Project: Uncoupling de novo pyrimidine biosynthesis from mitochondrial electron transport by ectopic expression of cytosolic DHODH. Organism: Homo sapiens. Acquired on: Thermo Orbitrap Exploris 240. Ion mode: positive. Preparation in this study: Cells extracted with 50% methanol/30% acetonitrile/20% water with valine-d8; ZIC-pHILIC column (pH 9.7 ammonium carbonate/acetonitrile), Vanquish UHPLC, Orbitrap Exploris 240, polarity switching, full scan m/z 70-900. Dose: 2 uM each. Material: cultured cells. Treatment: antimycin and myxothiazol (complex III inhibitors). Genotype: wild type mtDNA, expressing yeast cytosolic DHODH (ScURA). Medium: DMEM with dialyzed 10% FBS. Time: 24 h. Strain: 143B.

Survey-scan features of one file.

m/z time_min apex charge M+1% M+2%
203.107 1.33 2.1e5 - - -
367.132 1.33 2.1e5 - - -
209.096 1.33 2.1e5 - - -
415.212 1.33 2.0e5 - - -
253.216 1.33 1.9e5 - - -
341.154 1.33 1.9e5 - - -
344.243 1.33 1.8e5 - - -
239.201 1.33 1.7e5 - - -
167.143 1.33 1.6e5 - - -
228.232 1.33 1.5e5 - - -
494.360 1.33 1.5e5 - - -
344.207 1.33 1.5e5 - - -
96.795 1.33 1.3e5 - - -
390.189 1.33 1.1e5 - - -
530.288 1.35 6.9e5 - - -
105.070 1.35 6.6e5 - - -
281.102 1.35 5.8e5 - - -
329.154 1.35 5.5e5 - - -
544.339 1.35 5.4e5 1 37 -
272.186 1.35 4.4e5 - - -
429.248 1.35 3.4e5 - - -
249.206 1.35 3.3e5 - - -
297.170 1.35 2.2e5 - - -
435.343 1.35 2.1e5 - - -
430.203 1.35 1.9e5 - - -
428.264 1.35 1.9e5 - - -
225.185 1.35 1.8e5 - - -
327.138 1.35 1.6e5 - - -
101.052 1.35 1.3e5 - - -
299.185 1.35 1.3e5 - - -
199.169 1.36 2.7e5 - - -
446.275 1.36 2.6e5 - - -
263.237 1.36 2.5e5 - - -
235.154 1.36 2.3e5 - - -
236.113 1.36 2.1e5 - - -
283.190 1.36 2.0e5 - - -
310.201 1.36 1.9e5 - - -
522.319 1.36 1.9e5 - - -
506.361 1.36 1.8e5 - - -
87.044 1.36 1.8e5 - - -
223.096 1.36 1.8e5 - - -
159.065 1.36 1.4e5 - - -
221.154 1.36 1.3e5 - - -
277.199 1.36 1.3e5 - - -
384.238 1.36 1.1e5 - - -
311.222 1.36 9.7e4 - - -
163.075 1.38 1.0e6 - - -
228.196 1.38 7.6e5 1 12 -
191.164 1.38 6.9e5 - - -
480.309 1.38 5.4e5 1 31 -
312.253 1.38 5.1e5 - - -
314.269 1.38 5.1e5 1 22 -
258.206 1.38 5.0e5 - - -
227.201 1.38 4.5e5 - - -
195.138 1.38 4.1e5 - - -
267.195 1.38 3.6e5 - - -
419.241 1.38 3.4e5 - - -
239.164 1.38 3.3e5 - - -
480.345 1.38 3.1e5 - - -
253.180 1.38 2.8e5 - - -
256.191 1.38 2.8e5 - - -
213.149 1.38 2.7e5 - - -
121.065 1.38 2.2e5 - - -
291.253 1.38 2.2e5 - - -
286.201 1.38 2.1e5 - - -
114.037 1.38 2.1e5 - - -
300.217 1.38 2.1e5 - - -
326.305 1.38 1.9e5 - - -
253.144 1.38 1.7e5 - - -
327.078 1.38 1.4e5 - - -
254.211 1.38 1.4e5 - - -
213.185 1.38 1.4e5 - - -
185.154 1.38 1.4e5 - - -
312.183 1.38 1.4e5 - - -
179.143 1.38 1.4e5 - - -
285.170 1.38 1.3e5 - - -
273.185 1.38 1.3e5 - - -
270.243 1.38 1.1e5 - - -
399.358 1.38 1.1e5 - - -
171.138 1.38 1.1e5 - - -
183.138 1.39 8.2e5 - - -
352.133 1.39 7.5e5 1 21 -
438.170 1.39 6.3e5 1 25 -
502.293 1.39 3.5e5 - - -
482.325 1.39 3.1e5 - - -
177.055 1.39 2.8e5 - - -
404.224 1.39 2.5e5 - - -
251.201 1.39 2.5e5 - - -
237.185 1.39 2.4e5 - - -
245.201 1.39 2.4e5 - - -
241.180 1.39 2.4e5 - - -
310.238 1.39 2.3e5 - - -
241.216 1.39 2.3e5 - - -
237.149 1.39 2.2e5 - - -
295.246 1.39 2.1e5 - - -
204.105 1.39 2.1e5 - - -
308.222 1.39 2.0e5 - - -
370.173 1.39 1.7e5 - - -
326.233 1.39 1.6e5 - - -
269.175 1.39 1.4e5 - - -
